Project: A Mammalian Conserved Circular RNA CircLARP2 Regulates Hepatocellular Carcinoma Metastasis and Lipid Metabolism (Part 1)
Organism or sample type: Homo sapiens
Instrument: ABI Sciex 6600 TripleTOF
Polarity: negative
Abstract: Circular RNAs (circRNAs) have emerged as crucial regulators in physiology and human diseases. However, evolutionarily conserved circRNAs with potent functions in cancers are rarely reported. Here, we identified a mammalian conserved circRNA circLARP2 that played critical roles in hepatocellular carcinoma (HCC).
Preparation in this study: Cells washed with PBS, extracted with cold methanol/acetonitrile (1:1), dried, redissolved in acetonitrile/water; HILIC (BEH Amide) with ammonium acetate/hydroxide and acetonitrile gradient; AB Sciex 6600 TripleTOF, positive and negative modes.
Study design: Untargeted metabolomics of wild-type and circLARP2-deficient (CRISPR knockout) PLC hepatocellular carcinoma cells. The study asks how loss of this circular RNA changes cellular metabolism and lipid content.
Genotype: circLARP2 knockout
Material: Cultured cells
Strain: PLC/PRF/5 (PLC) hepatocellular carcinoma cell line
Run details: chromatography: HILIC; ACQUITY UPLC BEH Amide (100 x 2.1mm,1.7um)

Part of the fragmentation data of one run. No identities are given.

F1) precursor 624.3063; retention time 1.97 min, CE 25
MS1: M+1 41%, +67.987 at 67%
79.0668 = 13 / 102.9561 = 100 / 110.1186 = 11 / 125.8488 = 12 / 134.0273 = 13 / 136.9640 = 13 / 137.1019 = 11 / 150.9746 = 14 / 169.0817 = 11 / 253.9236 = 13 / 331.2646 = 23 / 484.7068 = 13

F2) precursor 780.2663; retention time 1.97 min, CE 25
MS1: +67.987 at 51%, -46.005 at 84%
97.0258 = 41 / 112.9850 = 86 / 174.9550 = 100 / 188.8000 = 51 / 262.0449 = 44 / 434.6938 = 57 / 531.5773 = 52

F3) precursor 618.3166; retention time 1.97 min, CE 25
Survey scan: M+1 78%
78.9582 = 21 / 96.9594 = 100 / 96.9689 = 88 / 305.2494 = 16 / 362.1716 = 11 / 369.6890 = 11 / 394.0825 = 10 / 556.8621 = 12

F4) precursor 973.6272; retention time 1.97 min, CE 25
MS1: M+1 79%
112.9848 = 32 / 134.8638 = 19 / 219.2734 = 17 / 239.3005 = 19 / 255.2340 = 91 / 281.2502 = 34 / 364.2863 = 19 / 452.2803 = 100 / 478.2969 = 26 / 479.6537 = 19 / 851.9926 = 20

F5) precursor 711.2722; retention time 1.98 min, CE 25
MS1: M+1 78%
75.0831 = 48 / 114.9935 = 50 / 342.0072 = 72 / 552.8339 = 56 / 606.2519 = 80 / 651.2485 = 100

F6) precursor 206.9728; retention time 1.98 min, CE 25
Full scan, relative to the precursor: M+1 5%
118.9924 = 14 / 162.9826 = 100 / 206.9731 = 51

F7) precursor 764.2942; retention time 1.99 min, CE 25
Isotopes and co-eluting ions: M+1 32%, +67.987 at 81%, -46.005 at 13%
146.9609 = 9 / 165.0879 = 3 / 174.9558 = 100 / 242.9437 = 11 / 724.4028 = 3

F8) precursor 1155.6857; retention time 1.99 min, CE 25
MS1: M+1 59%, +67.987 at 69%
101.0748 = 8 / 112.9849 = 100 / 121.1079 = 9 / 157.8109 = 8 / 190.8384 = 8 / 506.3275 = 11 / 588.6997 = 8

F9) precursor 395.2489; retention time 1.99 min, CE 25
131.0822 = 8 / 146.9383 = 33 / 174.9563 = 40 / 190.9286 = 49 / 191.9477 = 8 / 226.9797 = 9 / 242.9472 = 8 / 395.2477 = 100

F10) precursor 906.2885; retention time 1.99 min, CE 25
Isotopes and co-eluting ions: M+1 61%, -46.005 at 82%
109.0425 = 17 / 112.9852 = 100 / 180.9733 = 25 / 248.9607 = 42

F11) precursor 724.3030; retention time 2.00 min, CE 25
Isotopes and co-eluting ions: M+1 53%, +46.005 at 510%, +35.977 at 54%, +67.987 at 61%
112.9847 = 59 / 174.9564 = 100 / 191.7726 = 28 / 452.2798 = 42

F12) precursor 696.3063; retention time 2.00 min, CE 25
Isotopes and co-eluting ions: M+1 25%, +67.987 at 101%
146.9607 = 30 / 174.9559 = 100 / 176.9174 = 2 / 206.2154 = 3 / 267.9252 = 2 / 528.5383 = 3

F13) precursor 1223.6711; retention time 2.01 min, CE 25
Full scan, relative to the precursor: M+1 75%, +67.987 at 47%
77.0537 = 15 / 112.9846 = 100 / 230.2578 = 16 / 580.9641 = 17 / 684.8309 = 19 / 692.5048 = 17

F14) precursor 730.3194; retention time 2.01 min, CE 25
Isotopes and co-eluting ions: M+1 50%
104.0929 = 21 / 112.9851 = 100 / 128.8723 = 22 / 215.2096 = 31 / 215.2301 = 37 / 418.8855 = 24 / 530.1049 = 27

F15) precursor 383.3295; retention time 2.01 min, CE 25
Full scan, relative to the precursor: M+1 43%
82.8873 = 7 / 193.0299 = 8 / 217.2737 = 11 / 307.0070 = 8 / 349.2499 = 14 / 359.9395 = 7 / 383.3293 = 100

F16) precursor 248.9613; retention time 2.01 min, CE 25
112.9849 = 100 / 136.9314 = 2 / 154.9731 = 2 / 180.9114 = 11 / 180.9227 = 11 / 180.9732 = 4

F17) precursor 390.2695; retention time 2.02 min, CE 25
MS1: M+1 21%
140.9004 = 1 / 174.9553 = 2 / 320.9520 = 1 / 390.2699 = 100

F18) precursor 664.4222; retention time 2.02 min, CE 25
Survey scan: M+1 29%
115.0393 = 4 / 125.0963 = 27 / 132.9686 = 4 / 168.0439 = 5 / 174.9569 = 5 / 201.1132 = 44 / 255.2337 = 100 / 301.9027 = 8 / 304.0139 = 4 / 424.8754 = 4 / 426.1937 = 6 / 605.3519 = 6 / 664.4237 = 16

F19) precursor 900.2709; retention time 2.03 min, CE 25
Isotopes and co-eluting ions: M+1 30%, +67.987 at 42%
174.9558 = 100 / 242.9444 = 50 / 341.8281 = 11 / 571.4999 = 10 / 757.1933 = 10

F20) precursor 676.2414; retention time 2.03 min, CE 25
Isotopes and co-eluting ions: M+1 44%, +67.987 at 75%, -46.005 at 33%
112.9853 = 31 / 140.8938 = 11 / 174.9566 = 30 / 187.0997 = 15 / 213.9700 = 43 / 281.1464 = 12 / 281.2497 = 38 / 298.0016 = 25 / 301.3176 = 13 / 304.9366 = 20 / 325.9979 = 31 / 411.2088 = 24 / 562.2497 = 100

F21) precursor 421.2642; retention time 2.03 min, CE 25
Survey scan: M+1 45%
148.9573 = 7 / 216.9457 = 19 / 217.9688 = 7 / 249.2250 = 7 / 267.9384 = 7 / 279.8513 = 7 / 284.9329 = 10 / 421.2648 = 100

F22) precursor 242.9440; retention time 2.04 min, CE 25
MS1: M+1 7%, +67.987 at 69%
146.9608 = 26 / 174.9559 = 100

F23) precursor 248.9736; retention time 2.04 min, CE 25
112.9849 = 54 / 136.9094 = 2 / 154.9735 = 1 / 180.9120 = 10 / 180.9238 = 5 / 180.9719 = 2 / 213.7702 = 2 / 248.9740 = 100

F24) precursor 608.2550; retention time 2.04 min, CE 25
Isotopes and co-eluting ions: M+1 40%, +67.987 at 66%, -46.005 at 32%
112.9848 = 23 / 196.0380 = 20 / 223.9648 = 11 / 298.0007 = 51 / 401.1789 = 14 / 418.8195 = 9 / 516.2427 = 14 / 562.2484 = 100

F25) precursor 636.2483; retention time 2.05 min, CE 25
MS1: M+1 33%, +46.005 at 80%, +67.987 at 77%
112.9851 = 22 / 173.0808 = 9 / 174.9561 = 23 / 196.0388 = 40 / 197.7788 = 11 / 281.2485 = 66 / 298.0016 = 37 / 325.9966 = 71 / 375.3002 = 12 / 401.1790 = 13 / 411.2066 = 24 / 461.1251 = 11 / 562.2481 = 57 / 636.2521 = 100

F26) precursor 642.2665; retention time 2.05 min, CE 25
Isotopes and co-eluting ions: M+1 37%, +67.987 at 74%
143.0949 = 11 / 172.9526 = 13 / 216.8636 = 13 / 217.9750 = 14 / 257.0331 = 12 / 264.9144 = 12 / 281.2493 = 100 / 357.2823 = 38 / 450.8884 = 11 / 506.2914 = 71 / 582.3616 = 33

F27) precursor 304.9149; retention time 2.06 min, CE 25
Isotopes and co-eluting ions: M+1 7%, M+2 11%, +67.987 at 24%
146.9608 = 16 / 174.9559 = 100 / 304.9146 = 3

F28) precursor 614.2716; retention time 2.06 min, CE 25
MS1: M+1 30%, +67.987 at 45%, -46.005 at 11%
112.9852 = 6 / 169.0565 = 6 / 195.1691 = 5 / 196.0376 = 11 / 207.0856 = 6 / 281.2498 = 68 / 458.6518 = 6 / 478.2953 = 100 / 546.2782 = 25

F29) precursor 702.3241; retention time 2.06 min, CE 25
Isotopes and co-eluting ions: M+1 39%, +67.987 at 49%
112.9849 = 100 / 180.9723 = 10 / 213.9801 = 8 / 214.0017 = 5

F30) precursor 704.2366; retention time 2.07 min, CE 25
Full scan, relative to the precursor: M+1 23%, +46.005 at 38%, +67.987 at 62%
112.9850 = 18 / 174.9554 = 50 / 281.2492 = 12 / 325.9981 = 34 / 562.2466 = 27 / 636.2507 = 100

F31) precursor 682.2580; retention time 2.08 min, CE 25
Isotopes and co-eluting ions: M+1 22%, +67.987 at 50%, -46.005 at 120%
112.9847 = 26 / 159.1018 = 11 / 196.0378 = 10 / 230.9797 = 7 / 281.2487 = 65 / 291.0679 = 8 / 478.2967 = 100 / 546.2802 = 24 / 564.1840 = 9 / 622.4115 = 13

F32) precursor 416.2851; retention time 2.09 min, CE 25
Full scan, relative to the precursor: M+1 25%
145.2136 = 5 / 224.1456 = 4 / 416.2858 = 100

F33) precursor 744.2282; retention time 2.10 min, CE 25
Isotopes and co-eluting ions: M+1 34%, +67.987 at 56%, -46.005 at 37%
112.9846 = 54 / 126.1420 = 21 / 137.8368 = 23 / 141.0443 = 27 / 166.8369 = 23 / 174.9557 = 63 / 213.9977 = 53 / 304.9358 = 39 / 325.9974 = 44 / 512.8922 = 26 / 562.2510 = 100

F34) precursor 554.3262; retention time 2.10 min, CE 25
108.0899 = 6 / 179.1264 = 7 / 191.0102 = 8 / 196.0377 = 15 / 224.0698 = 6 / 260.1346 = 6 / 269.2195 = 10 / 269.2498 = 100 / 357.2809 = 90 / 494.3283 = 81 / 554.3278 = 21

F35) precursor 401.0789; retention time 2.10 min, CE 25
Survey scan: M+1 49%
97.0265 = 20 / 112.9843 = 37 / 226.2434 = 18 / 313.1005 = 55 / 331.1087 = 100 / 357.0906 = 71

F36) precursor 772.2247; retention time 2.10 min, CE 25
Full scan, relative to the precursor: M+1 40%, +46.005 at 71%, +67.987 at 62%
174.9563 = 51 / 390.3753 = 32 / 537.5989 = 28 / 636.2474 = 100

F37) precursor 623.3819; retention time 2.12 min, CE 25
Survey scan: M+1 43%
141.0163 = 28 / 174.7020 = 38 / 213.8696 = 100 / 260.7351 = 31

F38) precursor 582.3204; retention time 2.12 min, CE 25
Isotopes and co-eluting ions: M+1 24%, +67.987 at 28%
140.0117 = 8 / 165.8761 = 8 / 174.9563 = 24 / 214.0362 = 14 / 242.9450 = 19 / 269.2500 = 10 / 273.3435 = 6 / 357.2824 = 100 / 582.3242 = 9

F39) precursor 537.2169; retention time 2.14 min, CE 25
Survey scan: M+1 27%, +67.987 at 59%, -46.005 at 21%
112.9846 = 15 / 194.9377 = 41 / 282.2544 = 18 / 479.2950 = 19 / 491.2134 = 100 / 508.1637 = 15

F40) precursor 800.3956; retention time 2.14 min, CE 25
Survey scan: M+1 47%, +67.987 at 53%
112.9852 = 100 / 115.8530 = 16 / 183.0571 = 17 / 215.9853 = 21 / 600.3555 = 17

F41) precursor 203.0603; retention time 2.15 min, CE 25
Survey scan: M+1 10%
114.9379 = 10 / 118.9655 = 9 / 156.9985 = 4 / 158.9971 = 4 / 161.0128 = 100 / 203.0603 = 23

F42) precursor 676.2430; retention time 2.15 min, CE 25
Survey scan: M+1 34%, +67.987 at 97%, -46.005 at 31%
112.9849 = 23 / 187.0964 = 18 / 214.0821 = 32 / 214.1055 = 26 / 236.9499 = 23 / 269.8979 = 14 / 288.1003 = 16 / 301.9425 = 16 / 326.0005 = 16 / 411.2080 = 16 / 420.3670 = 16 / 562.2473 = 100 / 630.2479 = 22

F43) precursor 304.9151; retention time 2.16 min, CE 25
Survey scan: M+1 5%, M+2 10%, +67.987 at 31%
146.9608 = 18 / 174.9559 = 100 / 304.9142 = 3

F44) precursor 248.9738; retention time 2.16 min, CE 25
112.9849 = 77 / 136.9091 = 2 / 180.9121 = 13 / 180.9237 = 6 / 180.9731 = 2 / 248.9740 = 100

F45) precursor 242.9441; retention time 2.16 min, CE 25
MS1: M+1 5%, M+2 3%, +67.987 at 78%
146.9608 = 26 / 174.9559 = 100

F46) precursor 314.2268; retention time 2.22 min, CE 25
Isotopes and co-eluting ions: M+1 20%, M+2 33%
107.5867 = 30 / 178.9489 = 41 / 213.9327 = 100 / 219.7031 = 30 / 244.9980 = 27 / 310.4527 = 34

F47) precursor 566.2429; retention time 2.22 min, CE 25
164.9272 = 26 / 203.0828 = 4 / 214.1171 = 8 / 223.9642 = 32 / 224.0696 = 4 / 225.2589 = 3 / 273.0727 = 3 / 278.9154 = 5 / 279.9922 = 11 / 281.2493 = 76 / 281.2823 = 5 / 294.8899 = 5 / 301.9449 = 5 / 436.2817 = 4 / 506.3279 = 53 / 520.1503 = 6 / 520.2379 = 100 / 566.2422 = 12

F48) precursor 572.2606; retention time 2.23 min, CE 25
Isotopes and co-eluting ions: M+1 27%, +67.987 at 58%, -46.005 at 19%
112.9850 = 2 / 140.0112 = 3 / 174.9548 = 2 / 196.0378 = 7 / 307.2663 = 5 / 436.2847 = 100 / 504.2622 = 14

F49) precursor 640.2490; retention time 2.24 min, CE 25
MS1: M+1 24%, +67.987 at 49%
112.9847 = 10 / 196.0370 = 4 / 375.2335 = 7 / 405.1786 = 3 / 436.2847 = 100 / 504.2617 = 18 / 572.2516 = 3

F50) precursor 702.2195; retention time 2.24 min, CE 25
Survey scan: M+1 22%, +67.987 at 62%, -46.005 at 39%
112.9850 = 26 / 174.9565 = 18 / 190.0031 = 17 / 214.8806 = 16 / 223.9655 = 6 / 301.9095 = 8 / 343.2148 = 7 / 375.2326 = 13 / 397.8122 = 6 / 464.6745 = 6 / 520.2377 = 100 / 566.2416 = 18 / 588.2280 = 43 / 592.5010 = 7 / 634.2352 = 11 / 656.4245 = 9

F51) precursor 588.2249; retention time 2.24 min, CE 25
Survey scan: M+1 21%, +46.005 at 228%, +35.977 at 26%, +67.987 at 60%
112.9848 = 6 / 164.9271 = 24 / 168.0444 = 4 / 190.0035 = 12 / 213.8247 = 13 / 219.0122 = 4 / 223.9644 = 26 / 236.7735 = 3 / 279.9908 = 5 / 304.9155 = 3 / 375.2319 = 7 / 418.1041 = 4 / 436.2852 = 11 / 520.2375 = 100 / 569.0310 = 4

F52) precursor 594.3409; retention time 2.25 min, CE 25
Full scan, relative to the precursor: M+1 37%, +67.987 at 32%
112.9849 = 100 / 174.9549 = 26 / 281.2498 = 39 / 375.2320 = 51 / 400.7519 = 19 / 509.7379 = 18

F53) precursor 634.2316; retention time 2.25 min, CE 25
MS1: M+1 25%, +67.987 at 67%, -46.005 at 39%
112.9850 = 9 / 164.9271 = 15 / 171.1023 = 10 / 174.9555 = 12 / 190.0037 = 6 / 215.2069 = 8 / 223.9652 = 16 / 255.2345 = 13 / 279.9934 = 5 / 375.2325 = 6 / 409.7968 = 4 / 431.0753 = 4 / 436.2829 = 4 / 505.1920 = 14 / 520.2377 = 100 / 520.3226 = 7 / 566.2455 = 16 / 588.2258 = 15

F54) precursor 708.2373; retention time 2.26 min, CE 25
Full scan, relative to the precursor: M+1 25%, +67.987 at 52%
86.1173 = 6 / 112.9850 = 31 / 301.9425 = 6 / 305.9201 = 8 / 436.2852 = 100 / 443.2197 = 11 / 493.5801 = 6 / 504.2695 = 38

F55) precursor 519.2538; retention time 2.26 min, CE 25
174.9560 = 100 / 301.1490 = 35 / 304.9161 = 42 / 466.0096 = 39

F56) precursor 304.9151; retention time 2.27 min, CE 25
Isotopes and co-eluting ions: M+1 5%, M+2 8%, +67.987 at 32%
146.9608 = 17 / 174.9559 = 100 / 304.9147 = 3

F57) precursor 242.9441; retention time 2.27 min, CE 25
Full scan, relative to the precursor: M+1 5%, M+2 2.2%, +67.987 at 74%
146.9607 = 26 / 174.9559 = 100

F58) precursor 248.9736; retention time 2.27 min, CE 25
112.9849 = 100 / 136.9090 = 2 / 180.9119 = 15 / 180.9230 = 10 / 180.9730 = 3 / 198.9238 = 2 / 248.9740 = 98

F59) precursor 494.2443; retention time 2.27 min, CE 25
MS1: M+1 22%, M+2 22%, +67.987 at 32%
140.0112 = 4 / 196.0386 = 11 / 215.0384 = 7 / 224.1722 = 4 / 236.8465 = 3 / 258.3233 = 3 / 269.2495 = 45 / 349.8058 = 3 / 436.2848 = 100 / 466.2505 = 3 / 494.2433 = 16

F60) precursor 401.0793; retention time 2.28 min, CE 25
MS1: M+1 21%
81.1061 = 10 / 112.9850 = 67 / 116.9851 = 11 / 215.9339 = 24 / 264.9395 = 15 / 301.6885 = 15 / 313.0997 = 43 / 331.1104 = 100 / 357.0887 = 61 / 357.1931 = 12

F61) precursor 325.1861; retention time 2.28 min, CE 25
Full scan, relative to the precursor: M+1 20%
108.9232 = 3 / 144.9030 = 4 / 144.9429 = 4 / 146.9605 = 7 / 174.9561 = 8 / 188.9316 = 3 / 188.9497 = 4 / 189.0081 = 14 / 279.8579 = 3 / 325.1849 = 100

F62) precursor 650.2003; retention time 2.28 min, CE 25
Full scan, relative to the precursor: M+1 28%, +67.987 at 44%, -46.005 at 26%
112.9852 = 9 / 174.9556 = 41 / 242.9441 = 14 / 243.8245 = 10 / 255.2350 = 58 / 353.9229 = 27 / 375.2329 = 31 / 422.4198 = 9 / 425.3242 = 11 / 431.2182 = 10 / 458.0479 = 9 / 504.1109 = 10 / 505.1870 = 39 / 520.2334 = 11 / 536.2159 = 11 / 650.1942 = 100

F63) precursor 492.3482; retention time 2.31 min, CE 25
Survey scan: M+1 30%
78.9582 = 4 / 168.0427 = 5 / 174.9556 = 3 / 213.9265 = 4 / 288.9375 = 6 / 295.2651 = 8 / 301.9026 = 2 / 403.2635 = 6 / 457.4690 = 2 / 492.3488 = 100

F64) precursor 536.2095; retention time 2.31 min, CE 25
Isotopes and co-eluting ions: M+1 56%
140.0906 = 18 / 174.9556 = 18 / 213.9942 = 50 / 492.2205 = 79 / 508.2123 = 100 / 536.2135 = 57

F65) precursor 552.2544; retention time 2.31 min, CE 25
168.0439 = 2 / 214.1230 = 4 / 214.1451 = 5 / 278.9145 = 2 / 306.3550 = 2 / 324.6862 = 2 / 394.0887 = 2 / 492.3482 = 100 / 506.2509 = 20

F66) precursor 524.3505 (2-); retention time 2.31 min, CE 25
86.0692 = 15 / 86.1763 = 15 / 110.8915 = 16 / 174.9560 = 100 / 213.9486 = 49 / 222.5445 = 14 / 229.4161 = 16 / 242.9455 = 19 / 304.9151 = 49 / 320.8891 = 35 / 461.1572 = 16 / 461.8948 = 20 / 464.3189 = 28 / 465.3205 = 31 / 516.8987 = 17 / 555.7625 = 16

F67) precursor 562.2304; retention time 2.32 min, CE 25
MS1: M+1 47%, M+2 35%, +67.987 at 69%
102.9575 = 35 / 109.0294 = 28 / 400.7252 = 27 / 436.2857 = 100 / 438.4015 = 37 / 494.2442 = 50 / 518.2393 = 48 / 534.2343 = 73 / 562.2277 = 38

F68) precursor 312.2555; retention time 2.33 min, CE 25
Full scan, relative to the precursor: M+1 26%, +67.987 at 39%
174.9561 = 22 / 175.9590 = 28 / 181.9154 = 5 / 213.8182 = 8 / 213.8424 = 9 / 228.8959 = 4 / 285.2491 = 5 / 312.2551 = 100

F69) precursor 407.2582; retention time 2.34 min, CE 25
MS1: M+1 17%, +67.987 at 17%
78.9580 = 6 / 93.8888 = 1 / 110.9847 = 14 / 116.0525 = 2 / 167.0110 = 30 / 214.1055 = 5 / 239.2388 = 11 / 276.9209 = 2 / 301.9463 = 2 / 339.2017 = 3 / 375.2322 = 2 / 407.2581 = 100

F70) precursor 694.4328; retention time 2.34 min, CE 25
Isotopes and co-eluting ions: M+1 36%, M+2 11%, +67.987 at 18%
82.8949 = 3 / 112.9852 = 3 / 171.1023 = 100 / 255.2337 = 49 / 457.0634 = 3 / 480.3148 = 6 / 634.4095 = 35

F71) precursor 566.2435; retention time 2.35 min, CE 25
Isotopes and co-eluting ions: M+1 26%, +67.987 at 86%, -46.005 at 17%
164.9267 = 35 / 165.8008 = 9 / 214.1830 = 24 / 214.2030 = 10 / 223.9639 = 37 / 279.9930 = 15 / 281.2493 = 100 / 294.8870 = 13 / 304.9173 = 12 / 506.3247 = 45 / 520.2394 = 97 / 566.2410 = 18

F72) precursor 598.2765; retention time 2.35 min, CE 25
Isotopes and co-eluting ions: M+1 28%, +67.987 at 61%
95.0383 = 6 / 112.9848 = 7 / 215.9875 = 10 / 462.3015 = 100 / 530.2776 = 15

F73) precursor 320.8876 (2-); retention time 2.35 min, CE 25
85.3544 = 2 / 143.9064 = 3 / 146.9388 = 5 / 146.9606 = 15 / 174.9559 = 100 / 190.9277 = 4 / 264.8973 = 6 / 276.8978 = 3 / 312.2525 = 2

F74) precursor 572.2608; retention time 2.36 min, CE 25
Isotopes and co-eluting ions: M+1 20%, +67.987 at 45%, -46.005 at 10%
112.9852 = 10 / 135.0777 = 7 / 178.0469 = 7 / 217.2704 = 8 / 307.2662 = 16 / 436.2840 = 100 / 493.1190 = 7 / 504.2634 = 10
